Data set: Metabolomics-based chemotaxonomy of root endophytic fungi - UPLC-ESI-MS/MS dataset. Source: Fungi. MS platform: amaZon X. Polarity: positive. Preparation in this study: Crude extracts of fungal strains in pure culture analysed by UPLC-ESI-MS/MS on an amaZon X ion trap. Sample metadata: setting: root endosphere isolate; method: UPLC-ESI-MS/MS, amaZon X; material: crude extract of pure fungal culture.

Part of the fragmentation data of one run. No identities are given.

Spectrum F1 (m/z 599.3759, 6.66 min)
419.060/21  449.282/24  467.222/35  493.277/19  511.075/23  539.854/27  541.011/23  552.038/20  553.951/17  555.240/100  556.304/42  556.835/18  561.276/17  563.149/20  564.073/24  568.935/29  569.956/24  580.025/70  580.344/32  581.213/70  582.064/23  585.975/36

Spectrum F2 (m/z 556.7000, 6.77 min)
290.059/3  307.949/4  310.118/9  326.095/4  384.063/3  415.253/3  461.123/3  496.946/5  497.997/6  511.201/6  513.055/4  524.066/8  524.972/100  525.974/81  526.983/28  529.039/16  536.950/4  539.006/44  539.912/6  541.962/82  542.980/25  543.909/4

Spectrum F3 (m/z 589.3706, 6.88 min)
181.157/9  209.058/23  268.111/9  294.202/12  322.125/100  322.843/4  323.129/23  381.214/18  393.145/68  394.193/8  454.077/4  476.262/5  509.936/5  512.013/14  526.050/6  528.002/11  537.923/5  541.967/10  556.900/4  570.036/13  570.962/8  571.306/5

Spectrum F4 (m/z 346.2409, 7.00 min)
123.122/1  149.109/2  163.187/1  254.234/9  255.249/2  266.288/5  268.236/1  272.245/19  273.200/5  275.218/4  284.281/5  289.024/1  292.260/27  293.291/8  308.279/7  309.259/1  310.280/100  311.270/26  326.267/17  327.200/5  328.274/66  329.267/11

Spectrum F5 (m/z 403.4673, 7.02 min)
201.103/5  223.133/6  239.103/6  241.084/13  253.146/12  257.089/7  271.122/5  291.256/5  309.155/8  321.284/5  327.212/8  331.258/8  337.267/11  345.175/9  349.222/26  350.286/5  355.205/14  367.217/69  368.215/15  373.259/12  385.216/100  386.242/28

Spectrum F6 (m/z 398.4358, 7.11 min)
121.109/27  126.135/38  128.045/25  129.097/33  131.065/32  133.084/37  142.023/46  143.062/45  145.093/27  147.058/50  155.030/46  157.053/85  159.102/57  169.037/51  197.165/36  225.109/31  253.110/96  327.251/100  380.292/62  382.281/82  383.248/51  396.288/80

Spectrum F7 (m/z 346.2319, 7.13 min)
109.117/3  224.249/3  230.142/2  254.252/12  266.324/2  272.255/29  273.231/6  282.230/6  284.255/4  292.287/19  293.237/2  298.291/2  300.226/7  308.275/25  309.243/6  309.916/2  310.299/100  311.266/7  326.268/64  327.276/19  328.289/50  329.287/6

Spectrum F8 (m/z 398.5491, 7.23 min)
126.140/40  129.108/24  133.176/36  135.088/28  142.014/27  147.095/31  157.009/100  158.029/26  159.133/45  171.145/40  197.040/37  199.147/26  204.128/25  209.991/25  225.174/25  253.116/54  286.209/26  327.239/87  328.171/34  380.204/27  382.238/83  383.204/95

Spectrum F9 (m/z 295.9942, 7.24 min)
109.122/41  111.104/32  121.083/43  123.015/18  125.039/40  133.043/17  137.068/43  147.062/31  151.027/21  153.020/47  155.040/86  161.123/43  167.066/54  189.091/63  193.077/100  203.092/21  207.047/90  217.136/35  219.049/18  235.144/18  245.081/42  263.124/99

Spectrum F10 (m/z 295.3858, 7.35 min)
109.132/49  125.080/43  137.131/30  147.153/47  149.063/36  153.095/44  155.036/62  161.163/28  163.103/26  167.031/29  175.108/32  179.082/37  189.062/49  193.045/100  199.060/24  203.108/33  207.141/89  217.129/60  221.065/28  245.051/40  263.087/76  277.147/53

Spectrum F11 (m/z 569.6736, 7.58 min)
353.142/12  354.146/2  441.236/1  509.266/100  510.276/28  511.261/6  539.981/1  552.399/2

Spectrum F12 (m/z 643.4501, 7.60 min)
287.057/30  367.334/33  449.174/36  503.084/33  528.461/36  545.268/64  596.137/84  598.253/33  599.194/100  600.288/30  603.867/31  604.152/32  604.906/42  605.912/36  608.173/54  617.364/34  624.311/51  624.827/32  625.244/33  625.733/75  627.151/78  634.084/35
